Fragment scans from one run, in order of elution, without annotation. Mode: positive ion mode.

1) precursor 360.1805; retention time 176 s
TOP	181.0490
HIGH	163.0775, 167.0725, 179.0261, 182.0551, 187.0973, 190.9125, 249.1115, 257.0938, 309.1142, 310.1181, 328.0778, 344.4183, 357.1287

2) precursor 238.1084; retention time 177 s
TOP	120.0786, 192.1009
HIGH	105.0352, 117.0896, 121.0964, 131.0519, 140.0776, 166.0838, 193.1050, 219.1087, 220.2135
MID	221.0285, 227.9594
LOW	223.2358

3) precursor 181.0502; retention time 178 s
TOP	181.0539
HIGH	93.0304, 97.9664, 102.9673, 119.8962, 121.1008, 131.9752, 162.0108
MID	95.9716, 97.0594, 108.0866, 156.0388, 177.9741

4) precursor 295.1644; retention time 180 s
TOP	102.0938, 121.0461, 139.0492, 167.0665, 233.0236, 295.1661
HIGH	95.0837, 111.0476, 181.0532, 237.0251, 265.0820, 266.9918, 268.9508, 279.0725

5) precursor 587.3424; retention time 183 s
TOP	132.1009, 171.1146, 211.1029, 213.1064, 229.1285, 267.1608, 283.1388, 293.0756, 301.1070, 389.1393, 473.1888, 491.1287, 547.1321, 552.1422

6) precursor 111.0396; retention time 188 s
TOP	88.0233, 99.0137, 100.0353
HIGH	100.0134

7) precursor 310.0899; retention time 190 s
TOP	143.0650, 145.1052, 150.0875, 152.1622, 167.0717, 179.0820, 192.0927, 202.1734, 207.1445, 237.0895, 245.0961, 248.8857, 252.0444, 310.0862

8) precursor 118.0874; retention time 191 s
TOP	118.0867
MID	98.9567

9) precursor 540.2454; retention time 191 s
TOP	163.0779, 177.0906, 221.1215, 287.1269, 331.1550, 343.1210, 534.8058
HIGH	103.0542, 137.0617, 181.0482, 299.1441, 333.1672, 418.0855, 498.2740

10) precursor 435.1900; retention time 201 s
TOP	435.1893
HIGH	93.0439, 107.0504, 133.0638, 139.0522, 151.0411, 157.1160, 181.0535, 182.1328, 199.0031, 219.1090, 279.0758, 353.1089, 417.1590

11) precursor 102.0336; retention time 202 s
TOP	88.0221, 97.0320
HIGH	79.0217, 84.9591

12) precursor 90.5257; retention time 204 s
TOP	88.0224, 90.5242
MID	76.8072

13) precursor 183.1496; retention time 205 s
TOP	183.1509
HIGH	84.9738, 143.9914, 144.0415, 159.9657
MID	123.0843, 125.9860, 131.9707, 138.0311, 155.0670, 156.1354, 157.1467, 161.9620, 177.9796

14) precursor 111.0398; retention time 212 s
TOP	87.0051, 88.0243, 108.0205

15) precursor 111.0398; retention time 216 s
TOP	87.0033, 88.0214, 99.0160
HIGH	92.0799
MID	107.0804

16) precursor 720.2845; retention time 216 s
TOP	181.0504
HIGH	153.0511, 183.0541, 287.1299, 343.1021, 343.1539, 346.1173, 389.0999, 421.2203, 550.1259, 663.0226, 673.2496, 681.0281
MID	199.0592

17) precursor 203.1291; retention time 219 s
TOP	93.0727, 94.8668, 97.1007, 121.0965, 143.9963, 158.9880, 162.0026, 167.1694, 183.0865, 187.1387
HIGH	156.9741, 185.0257
MID	172.1642

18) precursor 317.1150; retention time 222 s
TOP	139.0420, 281.1769, 317.1154
HIGH	137.0590, 149.0632, 162.1038, 185.0344, 194.0428, 213.1674, 233.0905, 235.0583, 237.0283, 260.0956, 263.1921

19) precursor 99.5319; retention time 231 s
TOP	83.9835, 88.0206, 97.0262
HIGH	78.0001

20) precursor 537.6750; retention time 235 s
TOP	133.0886, 533.6482, 535.2900
HIGH	102.0678, 110.9284, 146.0888, 177.1189, 180.0757, 243.1456, 381.1343, 487.2534, 518.3071, 527.4849, 533.6803

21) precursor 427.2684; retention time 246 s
TOP	427.2656
HIGH	109.1037, 117.0917, 123.0401, 147.0487, 151.0752, 195.1045, 199.1487, 203.1069, 251.0193, 265.1108, 367.2101, 382.0305, 401.8166

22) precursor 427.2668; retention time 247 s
TOP	427.2678
HIGH	105.0799, 135.0761, 191.9932, 194.9823, 238.0788, 275.0914, 333.0723, 365.2166, 371.2208, 376.2591, 407.2462, 413.1688, 425.2529

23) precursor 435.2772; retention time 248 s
TOP	122.0915, 123.1128, 133.0644, 167.0766, 174.0759, 193.0966, 226.9158, 245.1330, 289.9221, 293.1704, 353.8897, 361.1969, 433.2466, 435.2751

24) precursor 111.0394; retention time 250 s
TOP	79.0199, 90.0049, 99.0120
HIGH	87.0015, 96.0164

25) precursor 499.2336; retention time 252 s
TOP	261.1079, 262.1116
HIGH	107.0599, 174.1365, 189.1367, 197.1203, 240.8724, 245.1115, 363.2594, 384.1281, 451.9832, 461.2265, 462.2816, 476.1451

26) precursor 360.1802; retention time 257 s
TOP	163.0779, 170.1251
HIGH	100.1088, 105.0331, 164.0723, 179.9847, 188.1345, 191.0688, 203.0560, 209.1173, 253.1688, 267.0890, 267.2028, 289.1341

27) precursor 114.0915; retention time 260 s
TOP	114.0920
HIGH	82.5360

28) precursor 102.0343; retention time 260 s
TOP	84.9591, 88.0215, 97.0399
HIGH	96.9362

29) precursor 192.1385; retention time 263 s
TOP	192.1413
HIGH	119.0468, 131.0726, 152.0177

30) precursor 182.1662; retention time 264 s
TOP	97.9665, 112.1207, 113.9595, 131.9753, 142.9604, 155.0126, 155.0671, 159.9681, 163.1127, 182.1624
HIGH	138.1256, 177.9796
MID	163.0010

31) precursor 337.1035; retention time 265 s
TOP	125.0617, 145.0956, 167.0743, 231.0343, 232.1748, 254.0714, 259.1762, 267.1251, 319.2869, 320.1827, 335.2205
HIGH	209.1406, 331.0913, 331.6811

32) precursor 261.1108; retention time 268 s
TOP	261.1080
HIGH	82.0257, 93.0670, 137.9588, 147.1117, 149.0955, 169.0928, 192.9423, 243.0495
LOW	113.0637, 121.9402, 227.8515, 256.0940

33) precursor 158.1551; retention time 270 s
TOP	158.1557
HIGH	84.9609, 138.9740
MID	102.0887, 123.0843
LOW	129.8304

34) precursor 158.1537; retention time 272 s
TOP	158.1501
HIGH	75.9438, 102.0937, 118.9404, 141.0887

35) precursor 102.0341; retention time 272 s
TOP	88.0220
HIGH	79.0181, 83.0278, 97.0300, 102.0354

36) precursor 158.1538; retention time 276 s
TOP	158.1570
HIGH	97.9900

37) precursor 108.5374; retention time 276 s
TOP	97.5124, 98.5145
HIGH	87.0035
LOW	92.5173

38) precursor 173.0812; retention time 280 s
TOP	155.1066, 156.9765, 173.0810
HIGH	140.9518, 148.9740, 156.1383, 161.0525
MID	114.0890

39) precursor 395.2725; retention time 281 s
TOP	121.1031, 125.0773, 171.1173, 181.1256, 189.1368, 190.0401, 193.0880, 205.0840, 225.0366, 229.0624, 311.1238, 325.2560, 348.1950, 383.7388

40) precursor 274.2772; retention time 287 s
TOP	274.2757
HIGH	120.9915, 163.1482, 181.1174, 229.1104, 230.2553, 250.9503, 255.1975
MID	119.0835, 237.9196, 250.0756, 256.2656, 257.2754

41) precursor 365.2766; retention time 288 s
TOP	103.0703, 115.0785, 119.0532, 126.0507, 206.1470, 239.0186, 240.2341, 242.9501, 265.1402, 307.2739, 329.2020, 331.1960, 349.2383
HIGH	219.0911

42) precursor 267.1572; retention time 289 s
TOP	98.0727, 121.0645, 153.1077, 155.1438, 198.9582, 205.0923, 209.1347, 210.1248, 227.1287, 249.1189
HIGH	171.1275, 231.1399
MID	258.1082

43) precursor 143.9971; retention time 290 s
TOP	102.0321, 111.0401
HIGH	79.0163, 99.0021, 102.9673, 122.0191
MID	121.9642, 125.0950, 125.9881

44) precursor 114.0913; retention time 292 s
TOP	114.0920
MID	97.0634

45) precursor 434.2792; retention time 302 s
TOP	123.1152, 143.9985, 159.0982, 240.1786, 245.1426, 257.1414, 303.0452, 313.1394, 315.3383, 318.1333, 322.9166, 336.3385, 366.8763, 401.2473

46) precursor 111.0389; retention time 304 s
TOP	79.0181, 87.0089, 88.0263, 95.9930, 96.0067, 97.0272, 102.0335
HIGH	101.8889

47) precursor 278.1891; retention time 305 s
TOP	80.9560, 91.0584, 220.9380, 278.1932
HIGH	90.9825, 120.0900, 149.0224, 178.0882, 180.0914, 205.0967, 233.1388, 234.1385, 244.1599, 253.0108

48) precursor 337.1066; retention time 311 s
TOP	337.1087
HIGH	124.9484, 134.0894, 136.0555, 171.1121, 215.0028, 249.1462, 272.9070, 300.2316, 320.2042, 321.2366, 321.3257, 321.3863
MID	278.9001

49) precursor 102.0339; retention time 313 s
TOP	88.0239, 97.0286
HIGH	90.5281, 99.5278, 100.5331
MID	97.0811

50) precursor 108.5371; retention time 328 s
TOP	98.5114
HIGH	81.0331, 90.5300, 106.0340
MID	98.7275
LOW	103.2885

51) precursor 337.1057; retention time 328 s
TOP	224.9174, 335.2162, 337.1093
HIGH	87.0442, 97.0674, 158.1095, 293.2290, 319.1522, 320.9054, 327.1713
MID	220.9993, 227.1380, 293.7978
LOW	322.7456

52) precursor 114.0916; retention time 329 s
TOP	114.0903
MID	96.9616

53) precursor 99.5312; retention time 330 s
TOP	88.0214, 90.3806, 99.5320
HIGH	90.5282

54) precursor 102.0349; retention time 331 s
TOP	79.0178, 88.0231, 97.0278
HIGH	87.9032
MID	90.9561

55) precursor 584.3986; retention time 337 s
TOP	284.1882
HIGH	279.1821
MID	189.1613, 193.1189, 227.1258, 245.1426, 267.1556, 271.1297, 284.2241, 301.2102, 322.2756, 347.2203, 359.1413, 438.1066

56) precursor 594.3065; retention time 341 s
TOP	288.1785, 311.1220, 337.1031
HIGH	140.0706, 141.0534, 155.1240, 218.9411, 338.0978, 354.8257, 402.2077, 423.1367, 523.3651, 531.2578, 592.2850

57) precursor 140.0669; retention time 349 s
TOP	102.9718, 140.0694
HIGH	84.9591, 85.0980, 85.9606, 99.0654
MID	105.0087

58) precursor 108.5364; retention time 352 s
TOP	98.5121
HIGH	97.5124, 99.9518, 102.0335, 106.5195
MID	88.5043, 105.4635

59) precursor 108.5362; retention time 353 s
TOP	98.5137

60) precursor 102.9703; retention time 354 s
TOP	79.0179
HIGH	88.0224, 99.0219
MID	88.0821

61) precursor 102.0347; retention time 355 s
TOP	79.0182, 88.0262, 97.0277
HIGH	84.9555
LOW	85.9552

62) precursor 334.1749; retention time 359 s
TOP	253.2143
HIGH	149.0617, 254.2178
MID	153.0906, 210.1740, 255.2326, 255.7346, 271.9325, 289.2393, 299.2576, 317.2761, 332.1811, 332.2245

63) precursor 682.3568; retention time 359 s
TOP	355.1569
HIGH	356.1526
MID	181.0774, 225.1291, 248.2652, 253.2166, 263.1728, 374.1612, 409.1468, 487.1105, 489.3155, 518.3884, 599.3699, 667.4018

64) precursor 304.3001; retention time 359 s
TOP	104.9884, 107.0661, 113.0616, 113.0933, 120.9872, 171.0133, 286.2113, 287.1580
HIGH	176.1386
MID	243.3068, 270.9270

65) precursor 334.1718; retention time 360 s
TOP	253.2128
HIGH	149.0627, 254.2183
MID	89.0682, 91.0490, 215.9774, 222.1532, 253.7135, 255.2166, 257.1735, 316.2217, 332.1918

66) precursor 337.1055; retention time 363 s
TOP	179.0609, 192.0295, 263.9767, 283.2395, 303.1980, 314.8943, 319.0848, 328.1826
HIGH	278.8969
MID	323.6714

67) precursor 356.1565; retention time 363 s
TOP	169.1054, 185.1448, 213.1386, 220.9373, 234.9824, 239.1389, 245.2271, 263.2408, 288.9194, 296.2906, 320.2969, 341.2789
MID	133.9537, 212.9761

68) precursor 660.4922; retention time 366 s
TOP	366.2137, 660.4892
HIGH	117.0920, 226.1475, 239.1050, 273.2455, 325.0605, 407.0989, 453.1681, 503.8099, 513.1877, 530.1091, 623.4205, 657.3439

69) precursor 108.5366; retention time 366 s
TOP	98.5123
HIGH	95.0102

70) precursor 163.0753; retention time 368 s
TOP	105.0329, 146.0023, 163.0730
HIGH	106.0360, 126.9496, 139.9672, 143.9939

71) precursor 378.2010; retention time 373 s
TOP	297.2423
HIGH	298.2455, 312.2469
MID	85.1058, 125.0307, 144.9521, 223.1202, 227.0540, 232.0780, 244.2006, 287.2615, 298.2852, 331.2252, 359.1980

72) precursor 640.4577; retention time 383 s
TOP	312.2211, 313.2291, 339.1629, 350.1680
HIGH	138.9670, 154.9261, 184.0697, 195.1160, 257.1194, 314.2153, 366.1449, 369.1634, 549.1011, 638.3542

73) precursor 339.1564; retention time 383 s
TOP	339.1584
HIGH	160.9517, 281.1755, 337.0973
MID	142.9389, 142.9418, 179.1113, 189.1313, 246.9420, 323.2707, 337.1487
LOW	237.9014

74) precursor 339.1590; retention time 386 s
TOP	339.1588
HIGH	142.9365, 221.0934, 245.0584, 325.7375, 337.1003
MID	98.9803, 122.9475, 247.1729, 254.8893, 278.8996, 291.1964, 303.2285, 309.1873

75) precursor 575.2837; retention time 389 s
TOP	575.2856
HIGH	204.1170, 213.1557, 239.0955, 283.1086, 288.9315, 300.9207, 301.1414, 395.2254, 401.2315, 455.3333, 496.3807, 498.4068, 525.2378

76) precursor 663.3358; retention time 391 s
TOP	663.3376
HIGH	543.3866
MID	88.1232, 89.0617, 109.1039, 157.1012, 243.1230, 243.1455, 262.2545, 452.3681, 544.3959, 545.3909, 561.4095, 583.4817

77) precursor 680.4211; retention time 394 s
TOP	253.1344, 600.4688, 601.4719, 618.3179, 678.4849
HIGH	101.0620, 135.1055, 184.0697, 213.1761, 282.9282, 387.8347, 419.3303, 543.3770, 584.4257

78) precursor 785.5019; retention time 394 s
TOP	688.5211, 689.5123
HIGH	85.1058, 133.0876, 184.9932, 248.1148, 257.2500, 444.8148, 449.3693, 471.4695, 498.8777, 540.3229, 731.4624, 783.4582

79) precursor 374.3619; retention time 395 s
TOP	374.3667
HIGH	83.0896, 264.2737, 321.3542, 326.3447, 356.3468
MID	95.0858, 205.8477, 276.2671, 304.9970, 312.3102, 313.9494, 320.3252, 326.2693

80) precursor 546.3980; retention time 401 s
TOP	529.3749, 546.3906
HIGH	105.0862, 173.0836, 187.1327, 249.2182, 281.1921, 283.2861, 355.2154, 369.2324, 398.2389, 449.3152, 482.1172, 509.3710

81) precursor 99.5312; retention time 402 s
TOP	97.0321, 98.0098
HIGH	88.0243

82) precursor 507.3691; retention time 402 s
TOP	89.0625, 107.0895, 133.0898, 161.1182, 178.1388, 199.1266, 230.1558, 244.1943, 283.7145, 313.2804, 360.7556, 406.2366, 457.1627, 499.3599

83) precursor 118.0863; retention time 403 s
TOP	118.0871
MID	94.9365

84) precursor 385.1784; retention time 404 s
TOP	383.1910, 385.1825
HIGH	117.0918, 142.9358, 187.1353, 221.1853, 319.1803, 324.3214, 343.2129, 383.3104
MID	113.9659, 148.0607, 303.2010, 326.3481

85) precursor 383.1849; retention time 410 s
TOP	126.8309, 142.9379, 175.1375, 257.0078, 267.1967, 383.1868
HIGH	296.2937, 325.3757, 331.2361, 333.9733, 364.1885, 365.3123, 367.2222, 381.3438

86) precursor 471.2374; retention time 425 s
TOP	471.2384
MID	147.0394, 175.1533, 257.0047, 272.9596, 275.1975, 298.2784, 327.3043, 336.9335, 347.2577, 369.3319, 389.3160, 391.2957, 469.3355

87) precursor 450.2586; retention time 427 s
TOP	369.2980, 370.3015
MID	133.0876, 177.1216, 239.1880, 247.1734, 290.1835, 299.1477, 335.8543, 351.2068, 355.9354, 370.3451, 371.2931, 406.7099

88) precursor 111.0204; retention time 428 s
TOP	88.0225, 97.0283, 109.0188

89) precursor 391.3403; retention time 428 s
TOP	195.1257, 377.3289, 391.3407
HIGH	89.0620, 95.0838, 105.0659, 120.9894, 149.0203, 164.9229, 184.8933, 196.1254, 237.2243, 242.2537, 389.2566

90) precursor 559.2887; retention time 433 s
TOP	559.2899
MID	141.0913, 168.1141, 195.0633, 205.0954, 279.1624, 285.2805, 383.2899, 385.2670, 455.3416, 476.7331, 480.4029, 509.2725, 541.5021

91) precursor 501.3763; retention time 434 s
TOP	501.3736
HIGH	153.0931, 273.1698, 273.2421, 281.1722, 329.9891, 335.1879, 343.2316, 359.2094, 367.1956, 403.1655, 467.3221, 498.3807, 499.3797

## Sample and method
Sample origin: Homo sapiens
Acquired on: maXis
Sample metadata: method: C18 positive ESI, maXis Q-TOF; time: week 9; treatment: personal products resumed; material: skin swab, Foot; clinical group: healthy
Dataset: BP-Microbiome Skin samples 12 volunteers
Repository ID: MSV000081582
